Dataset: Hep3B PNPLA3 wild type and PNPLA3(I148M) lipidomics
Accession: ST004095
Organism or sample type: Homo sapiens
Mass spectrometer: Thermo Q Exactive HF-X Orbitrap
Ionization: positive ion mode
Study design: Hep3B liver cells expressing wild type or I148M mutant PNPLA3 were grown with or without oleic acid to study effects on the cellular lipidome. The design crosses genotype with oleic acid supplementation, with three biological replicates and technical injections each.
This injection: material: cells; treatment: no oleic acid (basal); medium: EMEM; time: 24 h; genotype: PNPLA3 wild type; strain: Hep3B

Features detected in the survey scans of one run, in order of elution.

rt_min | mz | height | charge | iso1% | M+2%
14.08 | 369.3515 | 1.1e6 | 1 | 36 | -
14.08 | 773.6253 | 1.1e6 | - | - | -
14.08 | 640.5626 | 8.1e5 | 1 | 49 | -
14.08 | 719.6495 | 6.2e5 | - | - | -
14.08 | 618.5820 | 5.8e5 | 1 | 41 | -
14.09 | 846.6004 | 3.2e6 | 1 | 50 | -
14.09 | 712.5877 | 1.2e6 | 1 | 57 | -
14.09 | 717.5430 | 9.2e5 | - | - | -
14.11 | 910.6371 | 1.0e6 | 1 | 49 | 27
14.11 | 633.5813 | 9.2e5 | 1 | 38 | -
14.11 | 866.2013 | 6.4e5 | 1 | 68 | 97
14.13 | 792.5511 | 5.0e6 | 1 | 52 | -
14.13 | 629.5504 | 3.9e6 | 1 | 48 | -
14.13 | 826.6313 | 2.9e6 | 1 | 57 | 18
14.13 | 772.6208 | 1.9e6 | - | - | -
14.13 | 888.6467 | 1.5e6 | - | - | -
14.13 | 860.6141 | 1.3e6 | 1 | 58 | -
14.13 | 768.5884 | 1.2e6 | 1 | 55 | -
14.13 | 1540.1321 | 1.0e6 | 1 | 105 | 61
14.13 | 814.5301 | 7.3e5 | 1 | 54 | -
14.13 | 452.3945 | 6.6e5 | - | - | -
14.14 | 1353.8630 | 1.0e6 | 1 | 79 | 32
14.16 | 1120.7716 | 1.4e6 | 1 | 51 | 20
14.16 | 788.6593 | 6.8e5 | - | - | -
14.18 | 614.5480 | 5.2e6 | 1 | 39 | 9
14.18 | 574.5556 | 5.1e6 | 1 | 41 | 10
14.18 | 636.6029 | 9.8e5 | - | - | -
14.18 | 630.5225 | 6.6e5 | 1 | 39 | -
14.20 | 592.5663 | 5.0e6 | 1 | 40 | 12
14.20 | 667.6135 | 1.8e6 | - | - | -
14.20 | 665.5116 | 1.5e6 | 1 | 53 | -
14.20 | 660.5562 | 1.4e6 | 1 | 50 | -
14.20 | 889.6512 | 1.1e6 | - | - | -
14.20 | 782.6534 | 7.4e5 | 1 | 64 | -
14.20 | 804.6337 | 7.1e5 | 1 | 57 | -
14.22 | 890.6626 | 1.9e6 | 1 | 63 | 21
14.22 | 1202.0995 | 1.2e6 | 1 | 50 | -
14.22 | 848.6124 | 1.1e6 | - | - | -
14.23 | 605.5841 | 6.4e6 | 1 | 33 | 8
14.23 | 641.5116 | 4.4e6 | 1 | 36 | -
